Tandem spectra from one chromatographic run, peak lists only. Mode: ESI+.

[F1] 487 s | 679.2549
337.1061:52 338.1097:10 365.1374:100 366.1397:21 677.4829:50

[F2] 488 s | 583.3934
89.0615:3 133.0883:3 197.2313:3 267.1576:2 337.0949:3 558.0163:6 580.3790:2 581.3534:4 581.4210:4 583.3960:100

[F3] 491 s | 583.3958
152.9946:7 161.1338:3 171.1028:4 180.9921:22 191.0145:4 216.9894:3 219.0052:4 235.0000:23 236.0018:4 244.9805:7 245.9897:3 262.9948:38 263.9995:15 264.9995:5 319.0582:3 558.0267:5 580.3510:6 581.3625:5 581.4116:4 583.3942:100

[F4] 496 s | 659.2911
133.0849:1 582.2560:2 657.3914:2 657.4579:29 659.2904:100

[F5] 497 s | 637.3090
147.1166:6 239.0466:4 337.0244:26 393.0881:40 394.0900:7 469.1205:7 525.1837:35 526.1879:10 581.2452:100 582.2482:34 583.2486:6 637.3076:39

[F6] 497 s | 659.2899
133.0871:2 601.3167:2 656.4485:3 657.3676:2 657.4581:30 659.2917:100

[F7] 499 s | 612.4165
107.0866:2 283.2608:4 315.0984:5 552.3256:2 609.4043:7 609.9086:3 610.4061:3 612.4160:100

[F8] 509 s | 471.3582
109.1017:39 121.1039:65 135.1156:42 161.1378:49 307.1078:45 363.1763:50 453.3378:58 469.3547:100

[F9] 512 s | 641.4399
337.1089:3 638.3961:2 639.4340:6 641.4370:100

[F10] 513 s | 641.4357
117.0910:2 157.0999:2 305.1647:3 325.1997:2 337.1038:2 365.1341:1 638.4043:2 639.4135:3 641.4359:100

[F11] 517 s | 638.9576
186.1257:56 325.2002:94 337.0993:67 505.3302:48 621.4299:60 635.4356:71 635.4850:100 636.4096:57 636.4983:48 637.3533:47 637.4085:72 637.4566:85

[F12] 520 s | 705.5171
117.0905:11 175.1293:4 184.0764:8 337.1073:12 365.1372:91 366.1431:20 702.5187:7 703.4530:6 703.5157:7 705.5160:100

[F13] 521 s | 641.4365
305.1591:5 638.5161:4 639.3380:4 639.3992:9 639.8923:5 641.4362:100

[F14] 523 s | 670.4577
233.1755:4 667.4078:15 667.5084:19 668.4010:8 668.5206:6 668.7339:4 670.4575:100

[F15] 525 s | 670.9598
175.1295:2 447.2895:3 505.3374:2 667.4073:3 667.5120:8 668.4173:3 668.5248:5 669.4326:5 670.9600:100

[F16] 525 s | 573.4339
261.1116:11 337.1067:28 411.3643:4 571.4183:12 573.4370:100

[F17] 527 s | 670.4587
117.0890:1 175.1332:1 313.2001:1 331.2033:1 663.6331:1 667.4239:2 667.4576:2 667.5133:4 668.4075:1 668.4896:1 668.5195:2 670.4570:100

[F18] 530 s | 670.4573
117.0921:1 407.2030:3 447.2938:2 563.3727:1 617.3118:1 667.4075:4 667.4804:2 667.5127:3 668.4146:3 668.4744:2 668.5148:3 670.4566:100

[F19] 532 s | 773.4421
337.1054:23 338.1076:5 459.3257:100 460.3287:33

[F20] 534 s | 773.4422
337.1054:32 338.1104:8 459.3243:100 460.3269:37 461.3222:4

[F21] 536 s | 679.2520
337.1047:45 338.1045:8 365.1362:100 366.1398:26

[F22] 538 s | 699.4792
117.0911:3 175.1317:2 337.1063:2 349.1849:1 389.2411:2 447.2957:1 459.3228:2 460.3299:1 564.3797:1 679.4758:1 697.4766:2 699.4777:100

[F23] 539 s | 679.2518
117.0905:6 337.1048:55 338.1094:10 365.1367:100 366.1408:18

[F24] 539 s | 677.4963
87.0452:4 108.0870:5 117.0902:5 157.1230:5 175.1336:6 337.1054:48 338.1081:9 365.1365:100 366.1425:15

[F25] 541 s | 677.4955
108.0863:5 175.1304:5 337.1045:43 338.1103:9 365.1363:100 366.1387:20

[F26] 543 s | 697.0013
131.0838:4 337.1043:8 355.3032:12 367.3026:5 384.3273:100 385.3321:7 389.2553:6 401.3531:48 415.2349:4 665.5950:25 666.6014:5 693.4700:6 694.4619:6 695.4377:5 695.4790:9

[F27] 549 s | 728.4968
117.0896:2 157.1025:1 175.1327:2 186.1225:3 234.1806:1 389.2484:1 447.2937:1 505.3329:1 563.3737:2 725.4966:20 725.5699:1 725.8298:19 726.1656:17 726.5017:7 726.5655:1 726.8337:3 728.5000:100

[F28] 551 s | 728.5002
117.0884:1 157.0976:1 157.1196:1 175.1316:2 186.1236:1 215.1464:1 233.1761:1 313.2035:1 337.1047:1 389.2484:1 447.2918:2 448.2889:1 505.3372:2 506.3300:1 563.3829:1 621.4246:1 679.4596:1 680.4532:1 725.4957:10 725.8329:13 726.1658:9 726.5031:4 726.8340:1 728.4977:100

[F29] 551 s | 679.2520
337.1039:49 338.1089:12 365.1359:100 366.1397:21 381.3861:5 645.6296:9

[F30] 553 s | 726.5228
115.0757:16 117.0871:13 157.1062:24 175.1309:19 186.1270:18 233.1752:22 313.2030:16 331.2111:21 337.1048:100 338.1076:20 371.2411:15 389.2548:23 409.2651:13 409.7716:14 447.2943:55 505.3431:19 563.3777:25 621.4230:24 622.4298:14 679.4677:18 723.3890:26 724.4544:16

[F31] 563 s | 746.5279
99.0806:22 117.0902:64 157.1036:35 175.1332:63 186.1241:26 233.1761:42 291.2166:16 313.1978:33 331.2119:19 371.2430:21 389.2516:78 390.2517:14 447.2940:100 448.2970:25 505.3351:83 506.3391:25 561.3661:22 563.3781:62 564.3784:20 619.4102:14 621.4192:57 622.4232:23 623.4304:16 679.4580:53 680.4663:23 737.5036:40 738.5041:15 744.8436:37

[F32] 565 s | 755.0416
115.0751:42 117.0900:75 157.1035:30 175.1332:37 186.1256:44 215.1449:35 233.1779:30 313.1990:31 337.1079:33 389.2472:50 447.2872:67 505.3345:100 563.3779:65 621.4207:65 679.4586:72 737.5081:40

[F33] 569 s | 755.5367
115.0746:100 157.1057:78 505.3357:92

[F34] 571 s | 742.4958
115.0756:10 117.0904:11 387.2372:4 389.2620:4 445.2675:3 447.2938:6 505.3371:6 621.4045:5 677.4453:4 679.4619:4 719.4923:6 742.4978:100

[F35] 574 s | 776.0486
81.0321:13 115.0754:16 117.0914:99 157.1026:39 175.1325:59 186.1234:18 233.1752:30 313.1973:22 331.2101:31 371.2396:19 387.2381:18 389.2504:78 447.2928:100 448.3018:14 503.3175:12 505.3352:87 506.3399:21 561.3607:18 563.3746:66 564.3761:29 619.4034:13 621.4178:57 622.4167:14 677.4543:14 679.4602:55 680.4566:14 737.5010:35 738.5070:22

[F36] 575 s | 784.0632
99.0802:28 108.0872:23 115.0757:50 117.0915:52 157.1221:22 175.1311:38 186.1249:53 215.1440:24 233.1732:33 313.1977:22 371.2383:21 389.2505:68 390.2521:24 429.2915:28 447.2976:62 505.3326:100 506.3392:22 563.3738:38 564.3802:26 621.4126:49 679.4464:52 680.4432:21 698.9640:21 725.4998:52 725.8140:27 726.1610:26 726.4979:25 737.5120:39

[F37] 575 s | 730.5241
108.0852:8 117.0901:14 157.1249:5 166.1255:9 175.1343:5 186.1193:4 215.1486:4 233.1748:6 337.1079:4 505.3340:6 704.4714:6 704.9752:4 726.8291:6 727.4746:100 727.9738:77 728.4786:42 728.9794:20

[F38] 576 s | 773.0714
99.0827:22 115.0756:34 117.0908:58 157.1021:33 157.1221:32 175.1335:48 186.1238:31 233.1740:37 313.2001:31 331.2079:37 389.2509:70 445.2769:23 447.2931:100 448.2933:20 503.3133:22 505.3358:78 506.3394:23 561.3609:23 563.3792:86 564.3846:20 619.4088:18 621.4203:74 622.4250:28 679.4641:55 680.4632:30 735.4869:18 737.5060:38 738.5085:16

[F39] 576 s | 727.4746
108.0884:10 115.0760:10 117.0916:7 166.1278:15 175.1297:6 186.1241:6 215.1559:11 233.1741:9 505.3373:8 533.3318:5 621.4246:9 704.4641:8 725.4980:58 725.8276:58 727.4731:100

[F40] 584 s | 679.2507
337.1043:38 338.1106:7 365.1369:100 366.1384:16 677.4048:4

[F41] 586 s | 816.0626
117.0922:1 337.1093:2 371.2331:1 389.2519:2 447.2944:2 448.2876:1 505.3338:1 563.3850:2 621.4236:1 679.4619:2 680.4655:1 795.5443:1 814.5558:7 816.0623:100

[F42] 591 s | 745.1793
351.2255:3 380.2441:3 467.3105:3 525.3564:3 554.8715:3 563.3755:3 745.1791:100

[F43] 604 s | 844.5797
117.0922:3 337.1086:4 447.2915:4 621.4227:3 844.5831:100

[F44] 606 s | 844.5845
233.1786:5 337.1058:7 679.4625:4 844.5833:100

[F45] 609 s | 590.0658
174.0681:5 203.0890:4 233.1100:4 559.0187:5 563.3976:4 590.0651:100

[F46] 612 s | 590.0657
117.0887:2 174.0742:5 175.0703:2 203.0938:3 232.1101:4 249.0635:2 251.0610:2 261.1354:2 331.2113:2 389.2586:2 539.2756:2 559.0224:2 590.0661:100

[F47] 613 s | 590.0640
117.0919:2 155.0771:2 174.0729:4 175.0723:3 203.0930:3 232.1149:4 249.0632:4 261.1357:2 380.2471:2 505.3426:2 559.0217:2 590.0646:100

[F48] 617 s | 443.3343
443.3363:100

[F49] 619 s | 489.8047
336.7993:8 487.2734:5 487.3613:100

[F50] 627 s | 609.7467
99.0792:2 117.0907:1 155.0790:2 174.0718:3 175.0683:2 186.1250:1 203.0911:1 249.0651:2 329.1826:1 351.7135:1 371.2442:1 389.2516:2 409.2604:1 438.2909:2 447.2971:3 487.3200:1 505.3356:2 506.3350:1 525.3489:2 563.3792:2 609.7466:100

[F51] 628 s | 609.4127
117.0887:2 155.0799:2 174.0719:4 175.1288:2 203.0927:3 204.0929:3 232.1195:2 261.1321:2 290.1565:2 331.2199:2 389.2493:2 438.2917:2 447.2919:1 496.3318:2 563.3707:2 609.4109:100

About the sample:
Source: Homo sapiens
Acquired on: maXis
Preparation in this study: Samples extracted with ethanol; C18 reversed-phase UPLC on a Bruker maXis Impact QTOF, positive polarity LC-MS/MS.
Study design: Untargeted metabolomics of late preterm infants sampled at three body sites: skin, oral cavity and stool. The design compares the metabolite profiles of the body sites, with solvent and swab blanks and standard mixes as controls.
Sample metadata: material: skin swab; method: C18 RP-UPLC maXis Impact positive mode; clinical group: healthy late preterm infant
